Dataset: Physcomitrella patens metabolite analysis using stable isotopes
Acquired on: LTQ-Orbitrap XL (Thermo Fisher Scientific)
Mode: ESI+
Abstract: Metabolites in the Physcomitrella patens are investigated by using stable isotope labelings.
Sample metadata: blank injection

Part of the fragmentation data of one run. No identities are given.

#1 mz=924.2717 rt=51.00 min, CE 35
428.9153	100
430.0923	67
889.6104	64
888.8770	41
356.1893	38
340.9767	37
431.0863	36
355.1088	34
371.0329	20
519.0104	17

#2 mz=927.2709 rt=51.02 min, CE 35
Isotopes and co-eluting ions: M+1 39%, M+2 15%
890.4933	100
429.0448	74
430.0970	57
891.5718	50
267.0743	35
889.4861	28
341.0313	27
281.2301	25
431.0480	25
356.0175	21

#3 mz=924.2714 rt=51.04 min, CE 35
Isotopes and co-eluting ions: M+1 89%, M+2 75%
428.9708	100
355.0093	48
888.7918	29
341.0962	27
444.9535	23
887.9388	22
370.9387	22
325.0938	15
281.1071	13
267.0476	9

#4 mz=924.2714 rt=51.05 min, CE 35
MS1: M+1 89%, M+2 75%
428.9862	100
355.0475	38
888.8749	36
341.0196	34
887.9233	23
370.9250	21
281.1351	17
355.9640	13
446.0421	11
445.0878	11

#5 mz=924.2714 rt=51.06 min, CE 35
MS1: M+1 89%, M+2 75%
429.0100	100
889.5623	59
430.0686	45
356.1762	35
355.1967	28
890.4090	23
372.1026	17
341.2768	13
357.0951	13
430.9579	12

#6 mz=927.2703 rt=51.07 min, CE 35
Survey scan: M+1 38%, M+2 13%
891.7213	100
429.9828	95
431.0189	84
341.1256	56
355.2806	49
282.9787	44
890.7080	42
326.9056	41
429.0704	40
504.1838	38

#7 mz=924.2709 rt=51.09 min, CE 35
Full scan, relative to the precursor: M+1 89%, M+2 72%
429.0417	100
355.0926	50
888.6409	35
341.0431	24
370.8997	20
445.0372	17
325.0188	14
281.0981	13
887.7928	11
266.9998	10

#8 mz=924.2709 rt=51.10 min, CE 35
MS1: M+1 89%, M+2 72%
428.9205	100
355.0166	94
888.5400	76
430.1174	58
281.0959	54
340.9761	50
371.0148	37
444.7438	28
282.0620	25
356.1263	24

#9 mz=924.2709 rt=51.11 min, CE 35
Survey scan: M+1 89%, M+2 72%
428.8655	100
429.9838	100
889.4095	52
890.7808	38
890.0498	35
355.1776	32
341.0103	27
888.4927	21
355.9324	17
519.9003	17

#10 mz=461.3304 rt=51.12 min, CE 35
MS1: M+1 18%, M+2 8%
193.0236	100
207.1444	85
191.0306	18
209.0950	14
224.9053	9
211.0674	4
177.0002	3
233.9282	3

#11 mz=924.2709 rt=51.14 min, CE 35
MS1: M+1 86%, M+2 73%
428.9474	100
355.0659	52
888.5970	34
341.0887	24
444.8484	22
370.9133	20
281.0888	14
887.8006	12
502.9522	12
324.9964	8

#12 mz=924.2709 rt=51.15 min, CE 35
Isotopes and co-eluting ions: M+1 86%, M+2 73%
429.0267	100
355.1353	61
888.3403	57
341.0064	25
370.9136	22
502.7748	20
444.7611	16
281.1023	15
889.6111	11
325.0221	10

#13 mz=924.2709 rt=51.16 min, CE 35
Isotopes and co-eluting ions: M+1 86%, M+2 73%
889.4500	100
355.0837	76
428.9965	75
430.0037	62
341.0988	47
890.4492	37
430.9066	34
356.1299	31
370.8875	25
325.1249	24

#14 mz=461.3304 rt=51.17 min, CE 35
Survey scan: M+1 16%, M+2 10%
193.0866	100
207.0418	82
209.0617	16
191.1060	15
225.0494	9
177.1388	3
211.0483	3
195.0323	2

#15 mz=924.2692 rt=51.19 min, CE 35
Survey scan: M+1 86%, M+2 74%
429.0087	100
355.0513	52
888.5245	45
341.0354	30
370.9160	22
444.9135	20
281.0378	17
325.1512	12
502.9547	10
887.7619	8

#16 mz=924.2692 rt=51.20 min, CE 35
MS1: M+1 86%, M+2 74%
428.9808	100
888.4174	54
355.1748	52
889.3555	28
341.0228	21
444.9401	17
325.1177	15
371.0223	14
372.0842	11
429.9634	10

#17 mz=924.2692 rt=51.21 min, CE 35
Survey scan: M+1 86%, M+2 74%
889.4622	100
428.9221	98
355.0853	66
429.9932	61
890.3438	41
431.1315	35
355.9549	31
341.0639	27
370.9737	16
324.8725	15

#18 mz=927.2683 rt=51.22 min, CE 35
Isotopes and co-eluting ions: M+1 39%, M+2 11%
890.5322	100
428.9319	80
430.1815	59
355.0195	54
431.3701	41
891.3589	40
357.0073	30
444.9803	29
639.1760	23
869.5755	21

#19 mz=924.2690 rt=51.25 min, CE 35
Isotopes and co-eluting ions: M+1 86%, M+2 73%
428.9374	100
355.0748	45
888.4094	45
341.0937	26
444.8494	19
371.0219	18
281.0279	15
325.0500	11
502.8528	10
518.9028	9

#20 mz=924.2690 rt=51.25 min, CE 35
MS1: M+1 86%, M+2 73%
429.0034	100
888.5341	92
355.1573	83
341.0092	66
430.1194	47
889.5778	43
370.9367	39
445.1405	35
325.2375	20
502.8245	16

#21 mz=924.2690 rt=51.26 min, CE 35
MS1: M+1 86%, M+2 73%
889.1519	100
429.9626	93
889.8469	60
428.8796	57
355.1284	52
356.0666	47
431.0828	28
341.1345	23
371.9861	21
281.1271	19

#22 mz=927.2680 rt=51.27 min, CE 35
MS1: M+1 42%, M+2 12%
890.8006	100
890.0825	78
429.0776	49
430.0278	48
431.1117	45
357.1122	44
891.5796	41
428.4586	40
372.9798	36
267.1358	31

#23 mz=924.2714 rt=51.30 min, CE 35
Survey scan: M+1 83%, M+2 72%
429.0153	100
355.0659	51
888.4931	37
340.9969	25
444.8453	19
370.9658	18
325.0443	12
281.0248	12
267.0547	8
887.7615	8

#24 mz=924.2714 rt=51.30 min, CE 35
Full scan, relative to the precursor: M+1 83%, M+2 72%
429.0012	100
888.1557	59
355.1254	53
889.0384	36
370.9413	28
341.2481	28
444.8470	27
430.0419	23
371.9716	14
889.6791	14

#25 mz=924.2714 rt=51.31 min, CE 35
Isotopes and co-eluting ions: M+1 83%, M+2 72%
428.9426	100
429.9795	80
889.2882	76
355.2401	66
890.4446	62
341.0906	36
371.1159	34
342.0723	26
356.0207	25
445.9863	23

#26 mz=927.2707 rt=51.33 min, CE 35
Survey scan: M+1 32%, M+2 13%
430.9006	100
355.1228	77
429.9754	74
891.3831	74
890.2827	67
429.0943	49
356.0008	31
446.8631	30
527.4916	29
766.0540	28

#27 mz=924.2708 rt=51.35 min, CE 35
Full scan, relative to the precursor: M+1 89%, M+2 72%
428.9026	100
355.0347	52
888.5092	39
341.1017	28
444.8836	25
370.9131	23
281.1136	16
325.0554	14
502.8554	13
267.0640	7

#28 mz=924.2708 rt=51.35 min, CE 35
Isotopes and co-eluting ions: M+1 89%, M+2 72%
428.9539	100
888.6758	51
355.0423	35
429.9776	32
889.5486	32
444.8872	26
370.9527	25
887.9365	21
340.9843	19
267.2770	17

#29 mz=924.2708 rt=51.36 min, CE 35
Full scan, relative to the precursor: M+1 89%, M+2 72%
889.5126	100
428.9160	83
430.0834	65
355.2091	42
341.2551	40
430.9753	39
355.9728	34
325.0656	28
372.0822	26
504.1408	23

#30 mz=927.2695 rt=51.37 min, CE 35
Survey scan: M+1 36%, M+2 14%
430.8937	100
890.6122	97
429.9070	85
357.0634	72
355.0518	55
889.9151	49
325.1933	42
429.1295	42
891.4496	39
445.9539	33

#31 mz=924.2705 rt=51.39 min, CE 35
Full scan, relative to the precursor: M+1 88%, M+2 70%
428.9075	100
355.0879	45
888.5249	35
341.0862	23
370.9103	19
444.9617	17
281.1672	12
325.0641	11
502.8001	10
518.8864	8

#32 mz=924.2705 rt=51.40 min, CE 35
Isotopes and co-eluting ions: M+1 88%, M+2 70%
429.0224	100
888.3845	69
355.0363	56
341.0616	24
281.1430	22
444.7936	17
889.4087	16
267.1793	15
370.9943	15
325.0577	14

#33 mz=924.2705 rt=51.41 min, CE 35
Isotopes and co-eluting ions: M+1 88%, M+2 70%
889.6234	100
428.8951	71
430.0681	51
356.1732	39
355.0878	38
341.1756	20
325.0109	16
431.0876	13
281.0227	12
444.8846	11

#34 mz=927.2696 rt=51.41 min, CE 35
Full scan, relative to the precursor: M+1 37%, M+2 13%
891.1480	100
355.1918	85
431.1156	77
370.9749	56
430.0652	55
357.2494	55
341.1330	43
429.1624	37
801.2731	33
447.0162	33

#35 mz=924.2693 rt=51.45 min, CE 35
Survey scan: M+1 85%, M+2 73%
428.9398	100
355.0257	44
888.4824	38
341.0930	26
444.8868	19
370.9654	17
281.0916	13
324.9738	13
503.0195	8
267.0323	7

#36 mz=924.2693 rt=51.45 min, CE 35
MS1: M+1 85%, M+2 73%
428.8914	100
354.9996	61
888.1638	59
341.1082	40
370.8836	27
429.9125	27
281.1388	26
888.9401	26
502.9899	22
444.9260	14

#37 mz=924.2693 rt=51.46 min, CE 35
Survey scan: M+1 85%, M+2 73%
889.4114	100
429.9885	93
429.0467	76
341.0529	66
355.9864	65
370.9494	61
354.9671	54
890.7618	51
326.0242	50
430.9824	38

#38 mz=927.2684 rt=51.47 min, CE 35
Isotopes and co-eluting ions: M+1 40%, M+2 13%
890.4177	100
891.4238	77
431.1365	65
429.1222	42
356.0633	42
342.2587	41
444.9233	38
430.2406	34
282.0790	29
886.1623	28

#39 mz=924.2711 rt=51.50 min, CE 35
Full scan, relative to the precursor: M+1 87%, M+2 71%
428.9736	100
355.0854	51
888.4974	47
341.0812	24
444.9749	22
370.9453	21
325.0884	16
281.1386	12
502.9897	9
267.0657	6

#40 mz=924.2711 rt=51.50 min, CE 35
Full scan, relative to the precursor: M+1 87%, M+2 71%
428.9946	100
888.3677	75
355.0136	56
341.1546	36
889.4080	31
325.2599	23
281.0899	20
444.8920	19
370.9258	17
502.8089	14

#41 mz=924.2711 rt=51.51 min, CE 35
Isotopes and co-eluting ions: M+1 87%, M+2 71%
429.2266	100
430.2039	49
889.5202	46
355.1458	37
356.2257	32
888.7276	31
281.2183	31
341.1213	20
444.7649	19
890.6199	18

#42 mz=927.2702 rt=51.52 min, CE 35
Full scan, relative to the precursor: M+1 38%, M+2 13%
890.4927	100
429.0637	67
430.1857	58
355.0964	48
431.1582	41
356.3065	33
340.9584	31
891.3929	31
908.9599	30
444.9409	28

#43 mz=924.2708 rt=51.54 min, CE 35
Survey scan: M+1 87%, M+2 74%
428.9273	100
888.3859	55
355.0379	54
341.1035	27
444.8848	21
370.8919	21
281.1069	15
324.9949	14
502.8792	8
518.7917	7

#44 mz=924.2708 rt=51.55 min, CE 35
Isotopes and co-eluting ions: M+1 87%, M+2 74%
429.0964	100
888.2883	58
355.0374	42
889.4255	16
341.0547	16
281.1087	16
371.1313	13
444.7892	13
267.0679	11
502.9456	10

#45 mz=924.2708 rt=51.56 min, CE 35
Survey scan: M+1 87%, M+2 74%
428.8969	100
889.4145	80
430.0068	69
355.0531	57
890.3787	24
430.9791	23
356.0532	22
325.2034	22
444.9152	20
342.1469	20

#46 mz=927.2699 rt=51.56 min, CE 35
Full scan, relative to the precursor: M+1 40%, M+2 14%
429.0356	100
889.7980	86
431.0964	85
890.6126	67
891.4805	59
429.9714	55
355.1198	54
342.0302	51
357.0325	43
356.0867	35

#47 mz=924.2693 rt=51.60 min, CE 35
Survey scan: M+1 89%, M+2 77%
428.9368	100
355.1025	51
888.4410	43
341.0522	25
370.8810	23
445.0425	17
281.1102	14
324.9746	11
502.9590	10
267.1126	6

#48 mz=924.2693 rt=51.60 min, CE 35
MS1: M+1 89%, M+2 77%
428.9432	100
355.0793	60
888.2344	60
889.2572	32
444.9473	29
340.9608	25
281.1607	19
429.8995	17
371.1425	15
267.0169	11

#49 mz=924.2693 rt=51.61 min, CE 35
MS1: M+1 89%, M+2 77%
428.9382	100
889.4443	91
355.1157	44
890.4529	40
431.0929	33
370.9784	31
430.0083	25
327.2454	22
341.1499	19
281.0913	16

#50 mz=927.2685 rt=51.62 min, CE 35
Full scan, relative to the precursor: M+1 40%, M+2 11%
428.9343	100
890.4052	91
355.0781	70
429.9781	62
431.0471	47
891.4008	41
446.0993	36
357.1713	35
356.1318	35
372.9264	27

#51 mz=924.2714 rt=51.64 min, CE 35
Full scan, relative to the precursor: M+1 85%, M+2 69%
428.9801	100
355.0838	45
888.5986	36
341.0358	26
370.9544	21
444.9153	19
281.1726	12
325.0968	12
887.7537	10
502.8471	9

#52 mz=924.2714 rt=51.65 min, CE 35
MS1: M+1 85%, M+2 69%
429.0216	100
355.1045	81
888.4846	48
370.9634	32
430.0901	27
341.0248	24
889.5231	17
280.9961	17
887.4255	15
325.1385	13

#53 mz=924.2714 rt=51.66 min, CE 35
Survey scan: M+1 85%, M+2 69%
889.6414	100
429.9669	80
428.8694	72
355.0979	61
888.8283	45
341.1739	40
372.0067	23
370.8418	21
342.0540	16
890.5433	16

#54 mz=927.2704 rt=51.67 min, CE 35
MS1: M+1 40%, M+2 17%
890.6195	100
355.0385	78
430.1663	72
891.4609	69
431.0706	67
326.9268	58
356.0020	53
428.9027	52
504.6669	33
751.7617	33

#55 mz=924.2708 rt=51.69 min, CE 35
428.9865	100
355.1071	52
888.6381	34
341.0551	27
370.9603	22
444.9291	21
281.1119	15
887.9109	14
325.1113	13
518.7300	8

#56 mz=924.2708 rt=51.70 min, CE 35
428.9982	100
355.0759	49
888.4669	48
341.0475	22
889.6117	21
444.9383	18
281.0897	15
370.8551	14
887.5292	12
872.3607	11

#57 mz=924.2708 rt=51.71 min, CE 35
355.0669	100
429.0096	96
429.9379	89
889.8254	76
889.1642	74
341.1011	67
267.1668	46
370.8480	45
890.6137	43
281.0424	43

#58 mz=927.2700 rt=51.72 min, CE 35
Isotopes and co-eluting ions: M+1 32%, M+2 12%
890.3597	100
431.1285	96
428.9985	59
429.9483	52
355.0804	39
432.1518	36
891.3569	34
371.9560	28
357.0095	22
341.2249	20

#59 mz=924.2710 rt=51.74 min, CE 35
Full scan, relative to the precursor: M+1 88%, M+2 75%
428.9730	100
355.1022	49
888.4645	38
341.0088	24
444.8337	20
370.8760	18
281.0446	12
325.1288	10
502.8893	9
267.0707	7

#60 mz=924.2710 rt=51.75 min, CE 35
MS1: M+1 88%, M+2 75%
428.9291	100
888.3609	88
354.9668	71
341.0689	40
325.0323	30
444.8406	28
281.0879	20
889.0700	18
356.1231	15
430.0900	14
